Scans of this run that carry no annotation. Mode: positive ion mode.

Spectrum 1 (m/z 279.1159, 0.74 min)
m/z          int
=========================
200.0423     8
176.9747     6
175.0549     10
172.0422     4
152.9726     7
143.0804     4
143.0439     5
137.0414     8
136.0379     100
134.9589     9
129.0627     8
120.0405     12
119.0080     19
116.9436     18
116.0285     25
110.0268     4
107.0046     5
98.9297      29
91.0063      21
86.0472      5
84.0313      5
70.0117      6

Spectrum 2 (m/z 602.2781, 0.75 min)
m/z          int
=========================
600.2986     8
456.2046     27
431.2253     23
430.2224     100
428.2043     13
413.1953     8
343.1133     22
317.1665     7
286.0854     12
284.1429     48
268.0739     7
260.1401     25
256.1446     24
188.0731     24
173.0253     9
171.0447     79
148.0435     6
147.0407     45
143.0453     13
130.0112     11
86.0480      8
86.0116      15

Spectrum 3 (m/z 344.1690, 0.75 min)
m/z          int
=========================
344.1694     10
230.0945     9
229.0949     56
227.0805     27
215.1165     13
199.0802     100
187.0784     16
183.0821     59
171.0446     7
155.0472     17
139.0497     9
130.0107     8
129.0625     21
127.0468     13
118.0451     17
116.0298     10
104.9910     8
102.0120     12
86.0468      17
84.0305      8
72.0282      8
70.0119      74

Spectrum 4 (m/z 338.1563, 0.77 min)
m/z          int
=========================
287.1373     15
286.1335     100
269.1046     19
259.1376     9
258.1354     62
242.1087     7
241.1065     49
241.0597     21
227.0799     10
215.9595     22
199.0809     13
197.9471     16
179.9328     7
157.0746     15
148.0247     34
130.0107     48
129.0634     7
112.0442     24
102.0104     33
86.0472      17
83.9948      41
70.0115      10

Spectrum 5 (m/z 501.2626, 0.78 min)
m/z          int
=========================
441.1885     8
317.1313     16
300.1025     16
299.1539     16
299.1167     8
284.0780     5
283.0735     33
256.1099     5
241.0599     22
212.0776     9
211.0826     8
204.0779     12
203.0761     100
195.0499     5
185.0986     30
167.0469     5
158.1032     5
157.0997     76
129.0626     9
87.0058      5
86.0472      17
70.0111      6

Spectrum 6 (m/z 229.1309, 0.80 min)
m/z          int
=========================
211.0828     10
169.0642     7
152.0424     6
142.0679     7
141.0654     98
129.0616     15
124.0367     4
116.0296     11
114.0632     5
113.0644     58
112.9917     8
110.0295     8
96.0348      17
86.0472      97
85.0352      4
84.9899      23
84.0322      21
82.0197      4
72.9866      7
71.0134      10
70.0117      100
69.0146      8

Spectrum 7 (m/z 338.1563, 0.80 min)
m/z          int
=========================
287.1341     12
286.1340     100
269.1046     15
258.1357     64
257.9565     11
241.1075     53
241.0610     16
215.9599     50
199.0818     18
197.9466     30
179.9344     15
177.0713     13
157.0742     19
148.0255     26
130.0107     44
129.0641     16
120.0384     30
112.0434     19
102.0096     34
86.0464      15
83.9951      51
70.0122      18

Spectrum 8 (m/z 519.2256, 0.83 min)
m/z          int
=========================
372.1676     5
277.0842     14
260.0746     10
259.0722     72
243.1114     27
241.0600     33
225.0987     12
216.1169     11
215.1139     100
213.0606     6
205.0706     10
198.1038     5
197.1012     40
195.0493     5
189.0449     7
188.0410     46
148.0249     22
146.0236     6
130.0111     14
102.0101     21
86.0475      16
83.9951      15

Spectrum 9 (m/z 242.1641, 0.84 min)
m/z          int
=========================
225.1346     54
216.9557     17
200.9894     52
197.1374     43
185.9650     48
182.9752     18
170.0716     22
169.0662     17
152.9714     18
152.1087     43
141.0650     100
134.9585     25
123.0036     75
120.0380     29
116.9441     45
113.0649     70
112.0326     28
110.0286     21
108.0002     73
98.9295      55
86.0465      33
84.0309      80

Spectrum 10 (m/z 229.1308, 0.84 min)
m/z          int
=========================
229.1295     6
216.0707     12
215.0676     100
214.0607     5
201.0470     5
200.0442     24
172.0454     5
170.9760     4
149.0349     5
141.0680     11
132.9178     4
132.0648     4
116.0290     26
113.0650     10
110.0285     13
95.0026      5
86.0475      46
84.0315      15
83.9952      6
72.0279      22
70.0114      41
69.0143      5

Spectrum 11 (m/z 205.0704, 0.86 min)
m/z          int
=========================
188.0417     13
170.0280     19
160.0432     3
159.0578     16
155.0262     4
147.0272     9
146.0241     94
145.0480     4
144.0441     43
143.0361     51
142.0286     24
133.0457     3
132.0423     33
131.0312     3
130.0261     22
119.0274     8
118.0236     100
117.0167     15
116.0157     4
115.0122     22
91.0066      9

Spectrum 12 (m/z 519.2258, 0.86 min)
m/z          int
=========================
372.1662     5
354.1552     5
277.0829     10
260.0751     9
259.0720     66
243.1109     23
242.0630     6
241.0593     37
225.0985     11
216.1181     12
215.1137     100
213.0607     7
205.0703     9
198.1039     5
197.1012     45
188.0416     36
148.0250     23
146.0241     4
130.0105     14
102.0098     28
86.0474      16
83.9946      16

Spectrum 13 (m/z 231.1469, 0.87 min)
m/z          int
=========================
216.0726     13
215.0685     100
200.0442     44
192.9343     4
172.0426     7
166.9486     7
150.9323     21
149.9283     4
148.9361     16
142.9199     5
132.9192     10
130.9233     5
129.0607     4
118.0425     4
116.0284     14
110.0279     4
86.0477      56
84.0303      5
83.9950      8
72.0274      35
70.0116      26
69.0176      6

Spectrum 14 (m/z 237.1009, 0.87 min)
m/z          int
=========================
212.9836     5
194.9726     12
178.9913     4
176.9578     8
166.0529     12
163.0059     19
160.9772     8
152.9725     13
150.9339     18
142.9641     9
135.0066     8
134.9590     15
132.9200     9
129.0622     4
121.0423     7
120.0397     100
116.9936     7
116.9446     47
103.0087     11
98.9298      76
84.0309      6
70.0116      4

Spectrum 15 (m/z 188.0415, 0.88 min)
m/z          int
=========================
188.0396     3
170.0273     10
155.0239     5
147.0287     3
146.0241     34
145.0446     2
144.0433     33
143.0363     100
142.0286     24
141.0168     2
128.0117     3
127.0143     4
119.0275     8
118.0238     96
117.0171     17
116.0164     9
115.0121     42
103.0095     2
92.0098      3
91.0060      22

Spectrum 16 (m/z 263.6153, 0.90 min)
m/z          int
=========================
251.1297     4
245.1178     3
234.1015     3
228.0934     4
227.0900     44
223.1321     3
209.0773     10
181.0781     6
169.0284     2
166.0278     6
156.0426     4
143.0812     13
141.0294     4
138.0285     3
111.0311     7
110.0280     100
102.0098     4
95.9986      2
86.0471      9
83.9946      29
83.0102      2

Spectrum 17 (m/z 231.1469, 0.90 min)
m/z          int
=========================
216.0725     16
215.0688     83
201.0474     5
200.0436     30
183.0838     8
168.9483     7
154.0285     4
150.9317     12
148.9380     16
138.0538     6
132.9193     11
130.9243     5
129.0656     6
120.0409     6
116.0265     12
110.0282     5
87.0514      6
86.0478      100
84.0309      10
83.9949      45
72.0280      33
70.0118      32

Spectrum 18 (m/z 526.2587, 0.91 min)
m/z          int
=========================
526.2582     34
509.2495     6
508.2481     14
437.2089     14
419.1950     7
409.2111     10
391.1980     7
340.1852     6
228.0922     16
227.0902     100
209.0778     11
187.0404     13
181.0784     5
169.0269     6
166.0293     6
163.0065     32
156.0421     9
155.0461     9
127.0463     7
111.0312     8
110.0283     78
86.0477      14

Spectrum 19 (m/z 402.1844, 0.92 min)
m/z          int
=========================
373.1603     50
356.1331     20
355.1487     14
332.1293     22
258.1245     18
245.0549     21
240.1124     25
235.0691     38
230.1249     15
217.0562     17
187.0785     16
185.0619     15
181.1034     14
163.0057     16
157.0648     15
148.0245     100
130.0112     41
129.0628     40
102.0095     19
84.0312      56
83.9950      15
70.0117      38

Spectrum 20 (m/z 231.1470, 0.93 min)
m/z          int
=========================
216.0725     11
215.0687     67
210.9474     8
200.0434     19
192.9313     5
183.0825     6
172.0442     6
168.9464     8
166.9508     8
150.9321     15
148.9366     13
132.9193     13
129.0621     5
120.0396     4
118.0439     6
116.0282     13
86.0472      100
84.0318      6
83.9948      44
72.0271      20
70.0117      26
69.0148      5

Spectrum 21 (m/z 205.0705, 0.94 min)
m/z          int
=========================
188.0420     12
170.0283     18
160.9699     2
160.0425     3
159.0572     18
155.0265     4
147.0267     7
146.0242     89
145.0468     3
144.0440     40
143.0360     41
142.0280     18
133.0450     3
132.0422     32
131.0301     3
130.0259     18
128.0107     3
119.0273     7
118.0235     100
117.0173     11
115.0125     22
91.0067      10

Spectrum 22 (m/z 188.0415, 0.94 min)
m/z          int
=========================
181.0020     4
170.0288     10
147.0281     4
146.0241     39
145.0496     3
144.0424     27
143.0358     63
142.0282     19
140.0103     4
138.9825     6
128.0107     5
120.9661     5
119.0267     9
118.0240     100
117.0156     22
116.0204     6
115.0120     44
103.0086     4
100.9728     3
91.0049      13
86.0465      4
78.9710      3

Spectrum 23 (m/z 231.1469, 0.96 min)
m/z          int
=========================
217.0701     10
216.0726     22
215.0678     95
210.9471     11
200.0443     46
172.0410     11
168.9466     13
166.9499     17
150.9337     58
149.9256     13
148.9374     41
138.0523     16
132.9197     43
130.0307     12
129.0629     11
116.0283     64
98.9316      10
86.0468      100
84.0322      15
83.9941      59
72.0272      43
70.0119      30

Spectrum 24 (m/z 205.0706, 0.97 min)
m/z          int
=========================
188.0411     16
170.0279     23
160.9689     4
160.0419     4
159.0582     21
155.0264     3
147.0276     9
146.0240     100
145.0462     5
144.0435     50
143.0365     57
142.0280     26
133.0451     4
132.0419     40
131.0309     3
130.0262     25
119.0274     10
118.0233     99
117.0168     19
116.0175     4
115.0121     25
91.0061      9

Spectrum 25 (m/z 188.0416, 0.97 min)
m/z          int
=========================
188.0414     4
171.0330     4
170.0292     15
160.0417     3
155.0286     3
147.0305     4
146.0237     46
144.0442     33
143.0359     77
142.0288     33
140.0110     3
138.9796     5
132.0432     3
128.0064     3
119.0266     9
118.0240     100
117.0161     21
116.0172     12
115.0113     46
103.0078     3
91.0066      23
86.0486      3

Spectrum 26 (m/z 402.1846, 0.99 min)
m/z          int
=========================
400.2302     100
399.2248     86
373.1602     52
332.1303     33
244.1074     50
235.0693     37
197.1009     61
187.0772     49
185.0637     33
183.1203     36
175.0878     31
158.0590     42
157.0638     47
155.0474     40
148.0249     96
129.0632     72
127.0475     44
116.0287     43
102.0103     31
86.0475      36
84.0308      57
70.0128      49

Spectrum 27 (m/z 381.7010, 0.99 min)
m/z          int
=========================
367.2010     3
343.2206     5
292.1113     4
241.1122     3
240.1115     13
239.1280     12
215.1139     27
181.0668     9
147.0078     10
146.0551     6
137.0421     8
136.0378     100
129.0633     35
129.0260     4
120.0405     3
119.0078     9
101.0250     4
91.0073      3
86.0478      4
84.0311      3
83.9952      3
70.0121      3

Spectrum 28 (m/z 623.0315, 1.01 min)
m/z          int
=========================
623.0327     100
558.0148     26
541.0034     8
540.0034     72
478.9871     3
477.9847     26
475.9876     18
457.9799     4
455.9809     14
415.9645     11
413.9706     7
393.9604     15
351.9476     5
331.9395     9

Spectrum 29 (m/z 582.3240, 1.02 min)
m/z          int
=========================
582.3249     62
565.3045     3
564.3112     2
465.2408     8
454.2250     3
368.1815     7
351.1549     12
344.2241     2
343.2208     11
241.1129     3
240.1122     24
240.0764     6
239.1283     3
226.1308     2
216.1164     7
215.1140     52
212.0787     4
130.0661     9
129.0630     100
129.0276     5
84.0312      8
70.0111      4

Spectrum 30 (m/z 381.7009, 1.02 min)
m/z          int
=========================
367.1976     3
343.2208     4
240.1119     16
240.0759     3
239.1275     10
239.0929     3
216.1152     4
215.1133     28
211.0941     4
181.0677     13
147.0085     9
146.0570     5
137.0410     10
136.0380     100
129.0632     35
129.0263     4
119.0082     9
101.0267     4
91.0068      5
84.0321      5
83.9954      4
70.0115      5

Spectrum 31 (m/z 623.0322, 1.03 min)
m/z          int
=========================
623.0318     100
558.0149     25
541.0057     7
540.0036     70
477.9823     29
475.9877     16
457.9784     5
455.9818     12
415.9628     12
413.9671     8
393.9604     14
353.9420     3
351.9481     6
331.9391     6
289.9252     4

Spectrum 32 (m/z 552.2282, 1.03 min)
m/z          int
=========================
366.1546     5
350.1234     3
233.1054     2
205.0794     2
204.0793     10
203.0757     100
187.0416     9
159.0425     9
137.0417     9
136.0380     79
119.0071     3
70.0117      7

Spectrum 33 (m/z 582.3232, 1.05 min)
m/z          int
=========================
582.3239     52
564.3114     2
465.2402     8
368.1819     7
352.1576     2
351.1545     8
343.2213     10
241.1159     3
240.1122     20
240.0764     5
216.1168     6
215.1134     53
212.0770     4
130.0659     8
129.0631     100
129.0267     6
84.0311      8
83.9951      3
70.0115      2

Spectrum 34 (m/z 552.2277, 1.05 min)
m/z          int
=========================
366.1556     5
350.1203     2
204.0789     11
203.0759     100
187.0427     9
159.0423     12
137.0406     8
136.0378     91
129.0627     3
119.0066     3
70.0119      8

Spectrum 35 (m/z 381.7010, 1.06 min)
m/z          int
=========================
367.1960     6
343.2220     5
240.1117     11
240.0785     3
239.1271     10
239.0918     5
215.1147     26
195.0824     3
181.0676     10
147.0075     9
146.0578     4
137.0400     8
136.0378     100
130.0673     3
129.0630     33
129.0262     7
119.0085     8
101.0251     4
91.0066      7
84.0309      6
83.9945      5
70.0120      4

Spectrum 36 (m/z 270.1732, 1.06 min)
m/z          int
=========================
270.1744     17
253.1460     7
212.1200     14
211.1181     100
210.9468     5
195.9215     2
192.9324     4
184.1222     6
183.1194     75
166.9501     5
166.0902     12
165.1080     3
150.9325     3
148.9360     8
141.0656     16
138.0905     12
113.0648     8
112.0450     3
110.0211     3
98.0142      21
86.0472      5
84.0311      3

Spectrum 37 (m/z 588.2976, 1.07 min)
m/z          int
=========================
402.1908     11
385.1784     7
384.1775     25
357.1677     5
356.1812     11
304.1151     12
303.1138     67
286.1578     5
286.1008     16
285.1017     100
275.1168     9
268.0735     14
259.0826     8
257.1043     9
203.0568     5
202.0548     54
198.0592     7
188.0808     7
187.0783     87
185.0267     5
174.0568     5
173.0970     4

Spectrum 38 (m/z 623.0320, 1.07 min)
m/z          int
=========================
623.0322     100
558.0148     26
541.0082     8
540.0038     76
477.9839     30
475.9886     16
457.9794     4
455.9807     13
415.9636     10
413.9678     9
393.9602     14
353.9414     5
351.9467     7
331.9392     7

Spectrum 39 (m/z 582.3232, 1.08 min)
m/z          int
=========================
582.3236     51
565.2949     2
564.3125     3
465.2401     7
454.2239     3
368.1835     8
351.1549     8
344.2256     3
343.2229     7
254.1283     2
240.1122     21
240.0746     6
216.1160     7
215.1137     51
212.0777     4
187.0773     2
163.0055     4
130.0669     8
129.0630     100
129.0275     4
84.0312      8
70.0111      4

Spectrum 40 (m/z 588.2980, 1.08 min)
m/z          int
=========================
402.1890     8
385.1798     8
384.1770     29
374.1945     5
357.1684     5
356.1822     6
304.1150     10
303.1140     63
286.0981     14
285.1016     100
275.1163     10
268.0748     13
259.0833     9
257.1050     7
203.0560     4
202.0550     54
198.0592     6
188.0813     6
187.0786     75
185.0264     4
174.0556     6
173.0975     4

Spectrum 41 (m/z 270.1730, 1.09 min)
m/z          int
=========================
270.1729     16
253.1452     4
212.1211     12
211.1180     100
210.9448     9
192.9326     5
184.1226     7
183.1192     64
166.9483     4
166.0909     8
155.0461     2
150.9339     2
148.9367     8
141.0645     13
138.0896     7
132.9195     2
113.0646     9
112.0438     3
110.0178     5
98.0146      23
86.0478      5
84.0312      3

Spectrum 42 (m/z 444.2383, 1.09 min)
m/z          int
=========================
245.1108     13
244.1074     100
231.0921     3
230.0897     24
227.0778     10
213.0615     5
201.0980     3
185.1352     4
174.1011     2
173.0972     29
148.0428     3
147.0406     46
133.0217     2
130.0108     14
128.0674     2
86.0471      11
84.0317      2
70.0117      13

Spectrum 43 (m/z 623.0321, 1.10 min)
m/z          int
=========================
623.0319     100
558.0132     27
541.0046     8
540.0025     78
477.9831     28
475.9861     16
457.9771     6
455.9803     13
415.9633     10
413.9651     11
393.9605     12
353.9412     4
351.9477     6
331.9386     6
289.9257     4

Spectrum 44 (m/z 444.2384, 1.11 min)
m/z          int
=========================
245.1102     11
244.1073     100
231.0936     3
230.0900     22
227.0790     8
213.0612     6
201.0958     2
185.1359     3
174.0999     3
173.0972     27
148.0437     3
147.0407     55
133.0207     3
130.0112     13
86.0477      11
70.0115      15

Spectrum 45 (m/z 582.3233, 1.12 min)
m/z          int
=========================
582.3245     54
465.2433     7
454.2263     5
414.2275     6
368.1806     5
351.1564     11
343.2225     5
254.1326     3
244.1432     3
240.1126     24
240.0769     7
216.1160     4
215.1128     43
212.0759     3
195.0483     3
187.0818     3
163.0054     3
130.0671     11
129.0630     100
129.0256     5
84.0332      3
70.0116      4

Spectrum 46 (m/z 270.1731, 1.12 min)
m/z          int
=========================
270.1743     13
212.1215     8
211.1180     100
210.9455     21
195.9217     5
192.9322     9
184.1219     9
183.1191     71
166.9500     10
166.0902     11
150.9337     9
148.9363     19
141.0658     9
138.0894     5
132.9187     7
129.0645     5
113.0635     9
110.0269     11
98.0136      19
86.0484      7
84.0305      8
70.0112      6

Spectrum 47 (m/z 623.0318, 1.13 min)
m/z          int
=========================
623.0314     100
558.0147     28
541.0058     11
540.0025     79
477.9832     28
475.9881     17
457.9786     5
455.9809     14
415.9649     10
413.9681     10
393.9606     13
351.9470     5
331.9384     7
289.9257     4

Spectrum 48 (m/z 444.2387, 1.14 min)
m/z          int
=========================
245.1104     13
244.1072     100
231.0922     3
230.0901     26
227.0789     11
213.0612     4
185.1343     4
174.0999     3
173.0974     28
148.0438     4
147.0404     44
133.0238     3
130.0107     13
86.0473      10
70.0117      15

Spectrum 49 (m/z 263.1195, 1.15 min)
m/z          int
=========================
263.1194     13
244.1438     15
227.0881     23
209.0781     7
200.9901     33
185.9634     14
182.9771     18
166.0289     8
162.9846     7
159.0564     11
156.9931     8
156.0420     10
143.0821     10
132.0419     7
129.0629     7
120.0403     10
111.0311     7
110.0279     100
95.9981      7
86.0477      22
83.9948      24
70.0113      49

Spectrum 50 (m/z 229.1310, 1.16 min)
m/z          int
=========================
215.0699     32
200.0431     9
172.0450     6
170.9335     5
151.1053     6
150.9346     11
149.0248     8
141.0620     10
129.0634     13
120.0373     8
116.0284     100
113.0665     8
111.0492     6
110.0276     6
86.0475      91
72.0279      99
70.0112      43
67.9967      6

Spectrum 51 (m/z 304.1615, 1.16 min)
m/z          int
=========================
304.1615     16
287.1305     4
246.1089     13
245.1070     100
244.1273     3
227.0941     3
218.1083     4
217.1086     56
200.0794     18
186.8970     3
175.0565     16
172.0810     17
155.0492     3
143.0439     4
120.0399     25
112.0434     4
110.0280     6
98.0142      18
91.0051      4
86.0466      5
86.0115      4
84.0314      7

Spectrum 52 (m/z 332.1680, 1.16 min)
m/z          int
=========================
251.9527     13
212.9847     35
210.9460     57
197.9465     18
194.9721     61
192.9329     33
191.9449     14
176.9583     37
173.0617     38
152.9720     13
149.0242     100
134.9583     19
132.0631     22
130.0110     14
129.0633     15
120.0404     18
116.9436     23
104.9893     26
102.0103     41
98.9289      46
86.0478      37
83.9943      14

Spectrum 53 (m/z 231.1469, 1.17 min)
m/z          int
=========================
215.0695     5
168.9452     2
166.9503     4
150.9331     11
148.9368     6
142.9165     2
132.9219     10
132.0624     8
129.0636     3
117.0290     2
116.0289     12
90.9020      2
86.0478      28
73.0312      4
72.0280      100
70.0123      6

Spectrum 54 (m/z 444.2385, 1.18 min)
m/z          int
=========================
245.1107     11
244.1074     100
231.0944     3
230.0905     28
228.0794     2
227.0782     12
213.0629     7
201.0955     2
185.1342     4
173.0973     25
169.1024     4
148.0441     2
147.0405     44
133.0228     4
130.0111     11
129.0629     3
86.0477      8
70.0120      12

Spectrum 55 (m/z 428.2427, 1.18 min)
m/z          int
=========================
245.1096     11
244.1071     100
227.0789     12
158.1045     2
157.0997     14
148.0439     3
147.0410     46
130.0108     13
129.0631     2
86.0478      7
70.0118      9

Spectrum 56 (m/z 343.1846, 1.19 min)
m/z          int
=========================
286.1644     6
230.0916     9
227.0895     6
201.0963     6
183.1194     23
175.0865     8
173.0618     9
171.0425     5
163.0451     7
156.0551     11
155.0475     76
136.0386     13
129.0627     19
128.0508     8
127.0468     100
116.0300     6
110.0259     13
104.9891     11
86.0473      17
84.0327      13
83.9958      9
70.0115      27

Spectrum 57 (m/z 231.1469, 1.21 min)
m/z          int
=========================
215.0682     7
210.9471     3
195.9176     3
192.9307     3
168.9439     3
166.9494     10
150.9332     26
149.9263     4
148.9373     10
132.9194     10
132.0630     11
129.0628     4
117.0312     5
116.0285     24
110.0295     3
98.9262      3
90.8986      4
86.0475      27
84.0307      3
82.0138      3
72.0278      100
70.0117      14

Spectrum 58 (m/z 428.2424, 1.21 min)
m/z          int
=========================
245.1097     13
244.1073     100
227.0800     12
158.1015     2
157.1002     15
148.0433     3
147.0407     51
130.0114     15
86.0472      7
70.0117      10

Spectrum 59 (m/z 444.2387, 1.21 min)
m/z          int
=========================
245.1090     13
244.1068     100
231.1022     3
230.0904     24
227.0777     20
213.0625     4
201.0940     4
197.1002     5
185.0999     3
173.0958     22
169.1009     9
157.0641     3
155.0470     3
148.0457     4
147.0401     44
133.0228     6
130.0117     12
129.0626     8
116.0281     3
110.0276     4
86.0474      13
70.0117      14

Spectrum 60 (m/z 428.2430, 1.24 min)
m/z          int
=========================
245.1104     13
244.1073     100
227.0784     11
158.1027     2
157.0999     14
148.0433     3
147.0407     58
130.0109     16
86.0479      9
70.0114      13

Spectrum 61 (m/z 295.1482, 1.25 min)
m/z          int
=========================
236.9610     17
212.9867     21
194.9720     37
191.9438     13
182.0519     12
176.9576     19
166.0541     34
165.0223     16
155.0465     11
150.9328     41
143.0819     12
136.0379     53
134.9584     22
132.9204     19
129.0620     13
123.0054     16
120.0400     100
119.0073     11
116.9447     33
110.0288     31
98.9287      54
86.0479      48

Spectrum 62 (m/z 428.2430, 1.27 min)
m/z          int
=========================
245.1107     8
244.1077     100
227.0796     12
226.0958     2
157.0993     16
148.0432     5
147.0407     58
130.0112     16
129.0626     3
86.0475      12
86.0110      2
71.0153      2
70.0116      11

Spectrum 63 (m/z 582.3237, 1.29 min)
m/z          int
=========================
582.3247     63
465.2314     6
368.1854     12
351.1474     7
343.2200     10
337.0876     4
257.1414     4
244.1434     8
240.1113     26
240.0741     7
239.1280     5
225.0972     5
216.1177     9
215.1138     61
195.0465     6
155.0479     7
130.0658     9
129.0630     100
129.0271     11
127.0470     6
84.0323      14
83.9959      8

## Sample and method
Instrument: impact HD
Study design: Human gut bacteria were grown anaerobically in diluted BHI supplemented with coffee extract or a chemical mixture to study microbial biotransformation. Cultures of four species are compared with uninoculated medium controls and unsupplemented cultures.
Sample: setting: anaerobic; time: 48 h; medium: diluted BHI; treatment: coffee extract; run type: medium control; extract: 50% methanol-water
Project: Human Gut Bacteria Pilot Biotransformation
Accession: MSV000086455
